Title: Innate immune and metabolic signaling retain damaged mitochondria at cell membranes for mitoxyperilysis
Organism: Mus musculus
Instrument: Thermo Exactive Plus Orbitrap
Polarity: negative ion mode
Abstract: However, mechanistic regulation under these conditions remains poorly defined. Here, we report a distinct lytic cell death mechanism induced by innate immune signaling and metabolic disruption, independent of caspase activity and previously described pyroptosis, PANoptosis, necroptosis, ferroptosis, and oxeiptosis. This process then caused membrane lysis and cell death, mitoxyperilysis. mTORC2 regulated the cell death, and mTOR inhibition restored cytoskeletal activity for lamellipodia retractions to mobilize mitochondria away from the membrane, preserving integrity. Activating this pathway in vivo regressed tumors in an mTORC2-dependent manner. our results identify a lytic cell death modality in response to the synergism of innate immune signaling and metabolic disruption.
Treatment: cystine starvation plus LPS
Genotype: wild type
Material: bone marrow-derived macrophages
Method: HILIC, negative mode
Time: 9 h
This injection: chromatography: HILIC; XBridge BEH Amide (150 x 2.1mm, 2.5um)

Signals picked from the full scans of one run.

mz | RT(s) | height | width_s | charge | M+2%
448.6678 | 561 | 2.8e4 | 15 | - | -
154.8807 | 563 | 3.5e5 | 32 | - | -
311.1398 | 563 | 8.4e4 | 15 | - | -
284.7745 | 563 | 5.3e4 | 48 | - | -
164.8395 | 563 | 4.9e4 | 27 | - | -
438.1702 | 563 | 4.2e4 | 19 | - | -
193.9789 | 563 | 3.3e4 | 15 | - | -
144.9700 | 563 | 3.1e4 | 17 | - | -
288.1271 | 566 | 2.7e5 | 27 | 1 | -
277.1190 | 566 | 1.7e5 | 17 | - | -
398.1041 | 566 | 1.6e5 | 107 | 1 | -
305.0962 | 566 | 1.2e5 | 27 | - | -
172.0979 | 566 | 1.0e5 | 15 | - | -
324.1039 | 566 | 6.7e4 | 29 | - | -
497.1669 | 566 | 5.6e4 | 15 | - | -
214.0277 | 566 | 5.5e4 | 15 | - | -
367.1332 | 566 | 5.5e4 | 46 | - | -
124.0073 | 566 | 5.3e4 | 65 | - | -
247.1184 | 566 | 4.1e4 | 12 | - | -
404.1860 | 566 | 3.9e4 | 19 | - | -
343.0888 | 566 | 3.5e4 | 36 | - | -
183.0662 | 566 | 3.4e4 | 24 | - | -
273.0377 | 566 | 3.0e4 | 71 | - | -
117.9287 | 568 | 6.1e5 | 22 | - | -
134.0611 | 568 | 2.8e5 | 15 | - | -
88.0038 | 568 | 2.4e5 | 22 | - | -
861.5543 | 568 | 1.8e5 | 85 | - | -
145.0505 | 568 | 1.8e5 | 24 | - | -
118.9268 | 568 | 1.4e5 | 24 | - | -
249.0776 | 568 | 8.6e4 | 22 | - | -
833.5205 | 568 | 7.2e4 | 46 | - | -
859.5385 | 568 | 6.8e4 | 31 | - | -
216.0624 | 568 | 6.3e4 | 43 | - | -
137.0356 | 568 | 6.2e4 | 10 | - | -
80.9649 | 568 | 6.1e4 | 34 | - | -
334.1327 | 568 | 5.8e4 | 27 | - | -
339.1997 | 568 | 5.6e4 | 130 | - | -
215.1287 | 568 | 4.9e4 | 121 | - | -
863.5688 | 568 | 4.3e4 | 36 | - | -
706.4686 | 568 | 4.1e4 | 12 | - | -
143.0349 | 568 | 3.8e4 | 158 | - | -
272.0884 | 568 | 3.8e4 | 34 | - | -
147.0451 | 568 | 3.6e4 | 15 | - | -
145.0255 | 568 | 3.6e4 | 19 | - | -
785.5202 | 568 | 3.3e4 | 48 | - | -
237.0766 | 568 | 3.3e4 | 15 | - | -
270.0075 | 568 | 3.0e4 | 15 | - | -
111.0200 | 571 | 7.7e5 | 12 | - | -
159.0662 | 571 | 3.5e5 | 15 | - | -
228.9442 | 571 | 2.7e5 | 24 | - | -
101.0243 | 571 | 1.8e5 | 29 | - | -
113.0244 | 571 | 1.8e5 | 27 | - | -
135.9450 | 571 | 1.6e5 | 142 | - | -
114.9341 | 571 | 1.5e5 | 27 | - | -
97.0658 | 571 | 1.5e5 | 12 | - | -
72.9927 | 571 | 1.4e5 | 36 | - | -
133.0505 | 571 | 1.4e5 | 36 | - | -
99.0451 | 571 | 1.1e5 | 27 | - | -
165.0192 | 571 | 1.0e5 | 39 | - | -
884.5415 | 571 | 9.8e4 | 75 | - | -
857.5229 | 571 | 8.8e4 | 78 | - | -
158.9391 | 571 | 7.1e4 | 31 | - | -
236.0092 | 571 | 6.9e4 | 17 | - | -
152.9958 | 571 | 6.3e4 | 34 | - | -
137.9405 | 571 | 6.1e4 | 56 | - | -
208.0613 | 571 | 5.5e4 | 41 | - | -
159.0411 | 571 | 4.9e4 | 31 | - | -
243.1598 | 571 | 4.8e4 | 63 | - | -
116.0353 | 571 | 4.7e4 | 82 | - | -
201.0517 | 571 | 4.6e4 | 44 | - | -
215.0672 | 571 | 4.5e4 | 82 | - | -
155.0713 | 571 | 4.2e4 | 112 | - | -
129.0354 | 571 | 4.0e4 | 19 | - | -
85.0378 | 571 | 4.0e4 | 19 | - | -
832.5147 | 571 | 3.5e4 | 24 | - | -
144.0302 | 571 | 3.4e4 | 92 | - | -
313.2382 | 571 | 3.4e4 | 78 | - | -
122.0328 | 571 | 3.1e4 | 12 | - | -
272.7946 | 573 | 2.4e5 | 48 | - | -
559.3048 | 573 | 1.1e5 | 12 | - | -
138.9706 | 573 | 5.2e4 | 34 | - | -
274.7916 | 573 | 4.4e4 | 31 | - | -
114.9363 | 573 | 3.2e4 | 26 | - | -
620.2935 | 573 | 3.2e4 | 29 | - | -
257.1755 | 573 | 3.0e4 | 22 | - | -
385.0993 | 573 | 3.0e4 | 27 | - | -
270.7976 | 575 | 8.3e5 | 48 | - | -
266.8035 | 575 | 8.1e5 | 48 | - | -
557.2889 | 575 | 7.6e5 | 12 | 1 | -
349.1057 | 575 | 4.7e5 | 22 | 1 | 24
326.7593 | 575 | 3.4e5 | 26 | - | -
535.3032 | 575 | 2.8e5 | 12 | 1 | -
328.7563 | 575 | 2.7e5 | 26 | - | -
537.3189 | 575 | 1.6e5 | 12 | 1 | -
324.7623 | 575 | 1.6e5 | 46 | - | -
613.2330 | 575 | 1.5e5 | 7 | - | -
386.7150 | 575 | 1.4e5 | 48 | - | -
388.7121 | 575 | 9.4e4 | 24 | - | -
446.6705 | 575 | 8.4e4 | 24 | - | -
502.6317 | 575 | 7.1e4 | 43 | - | -
514.2836 | 575 | 6.5e4 | 19 | - | -
504.6289 | 575 | 6.1e4 | 31 | - | -
500.6347 | 575 | 5.9e4 | 27 | - | -
382.7211 | 575 | 5.5e4 | 53 | - | -
160.0404 | 575 | 4.8e4 | 70 | - | -
202.0468 | 575 | 4.6e4 | 75 | - | -
440.6796 | 575 | 3.9e4 | 39 | - | -
275.1067 | 575 | 3.8e4 | 24 | - | -
256.0936 | 575 | 3.8e4 | 73 | - | -
562.5885 | 575 | 3.5e4 | 31 | - | -
735.5035 | 575 | 3.0e4 | 24 | - | -
531.2719 | 578 | 7.8e5 | 12 | 1 | -
533.2877 | 578 | 2.5e5 | 17 | 1 | -
241.0719 | 578 | 1.5e5 | 19 | 2 | -
98.0247 | 578 | 1.0e5 | 19 | - | -
115.0037 | 578 | 8.7e4 | 31 | - | -
189.1131 | 578 | 7.7e4 | 22 | - | -
130.9572 | 578 | 7.5e4 | 41 | - | -
523.3034 | 578 | 6.9e4 | 10 | - | -
179.0349 | 578 | 5.8e4 | 41 | - | -
182.0458 | 578 | 5.5e4 | 10 | - | -
858.5262 | 578 | 4.6e4 | 65 | - | -
208.9597 | 580 | 7.9e5 | 19 | 1 | 25
116.9724 | 580 | 7.1e5 | 24 | - | -
172.9986 | 580 | 5.9e5 | 12 | - | -
158.0822 | 580 | 3.5e5 | 31 | - | -
392.1825 | 580 | 3.2e5 | 14 | 1 | -
511.3036 | 580 | 3.0e5 | 12 | 1 | -
173.0818 | 580 | 3.0e5 | 27 | - | -
266.9181 | 580 | 2.5e5 | 19 | - | -
213.9968 | 580 | 2.3e5 | 12 | - | -
181.0003 | 580 | 1.9e5 | 36 | - | -
174.9956 | 580 | 1.8e5 | 12 | - | -
268.9152 | 580 | 1.8e5 | 19 | - | -
267.0481 | 580 | 1.7e5 | 10 | - | -
118.9694 | 580 | 1.7e5 | 24 | - | -
188.0926 | 580 | 1.5e5 | 12 | - | -
244.9362 | 580 | 1.5e5 | 19 | - | -
155.0017 | 580 | 1.4e5 | 19 | - | -
324.9916 | 580 | 1.3e5 | 17 | - | -
245.0929 | 580 | 1.3e5 | 17 | - | -
338.9864 | 580 | 1.3e5 | 14 | - | -
324.8770 | 580 | 1.1e5 | 17 | - | -
339.0363 | 580 | 9.9e4 | 12 | - | -
96.9600 | 580 | 9.7e4 | 22 | - | -
265.0745 | 580 | 9.7e4 | 95 | - | -
211.0223 | 580 | 8.8e4 | 14 | - | -
143.0713 | 580 | 8.8e4 | 151 | - | -
246.9331 | 580 | 8.6e4 | 24 | - | -
175.0974 | 580 | 8.1e4 | 22 | - | -
151.0012 | 580 | 7.4e4 | 22 | - | -
175.0143 | 580 | 6.4e4 | 24 | - | -
625.2068 | 580 | 6.3e4 | 14 | - | -
172.0404 | 580 | 5.9e4 | 14 | - | -
382.9505 | 580 | 5.8e4 | 14 | - | -
136.9914 | 580 | 5.4e4 | 31 | - | -
233.0929 | 580 | 5.4e4 | 14 | - | -
560.5915 | 580 | 5.2e4 | 19 | - | -
127.0401 | 580 | 4.8e4 | 70 | - | -
295.8198 | 580 | 4.8e4 | 39 | - | -
495.1421 | 580 | 3.8e4 | 22 | - | -
91.6326 | 580 | 3.4e4 | 19 | - | -
126.0196 | 580 | 3.1e4 | 36 | - | -
275.0356 | 580 | 2.9e4 | 58 | - | -
339.1147 | 583 | 6.6e5 | 10 | - | -
87.0085 | 583 | 4.3e5 | 34 | - | -
567.2475 | 583 | 3.0e5 | 12 | 1 | 32
341.1118 | 583 | 2.7e5 | 10 | - | -
315.0573 | 583 | 2.6e5 | 17 | 1 | 43
337.0392 | 583 | 2.6e5 | 12 | - | -
360.1596 | 583 | 2.4e5 | 14 | - | -
529.2563 | 583 | 2.3e5 | 12 | 1 | -
71.0134 | 583 | 2.1e5 | 36 | - | -
97.0294 | 583 | 1.8e5 | 17 | - | -
197.0430 | 583 | 1.6e5 | 12 | - | -
396.1362 | 583 | 1.3e5 | 17 | - | -
127.8973 | 583 | 1.1e5 | 46 | - | -
137.0243 | 583 | 1.1e5 | 70 | - | -
366.1339 | 583 | 8.7e4 | 10 | - | -
326.8738 | 583 | 7.6e4 | 17 | - | -
201.0768 | 583 | 7.1e4 | 63 | - | -
463.2645 | 583 | 6.9e4 | 24 | - | -
428.1591 | 583 | 6.7e4 | 14 | - | -
202.0906 | 583 | 6.4e4 | 24 | - | -
394.9979 | 583 | 6.3e4 | 10 | - | -
147.0297 | 583 | 6.1e4 | 14 | - | -
128.0353 | 583 | 5.8e4 | 99 | - | -
170.0459 | 583 | 5.4e4 | 129 | - | -
211.1087 | 583 | 5.2e4 | 10 | - | -
184.0978 | 583 | 4.6e4 | 46 | - | -
180.9343 | 583 | 4.4e4 | 43 | - | -
127.0764 | 583 | 4.3e4 | 148 | - | -
128.9809 | 583 | 4.2e4 | 22 | - | -
114.0196 | 583 | 4.1e4 | 124 | - | -
459.1654 | 583 | 3.6e4 | 14 | - | -
229.1442 | 583 | 3.5e4 | 131 | - | -
189.0768 | 583 | 3.4e4 | 24 | - | -
231.1235 | 583 | 3.4e4 | 34 | - | -
599.3201 | 583 | 3.1e4 | 19 | - | -
130.0871 | 583 | 2.8e4 | 19 | - | -
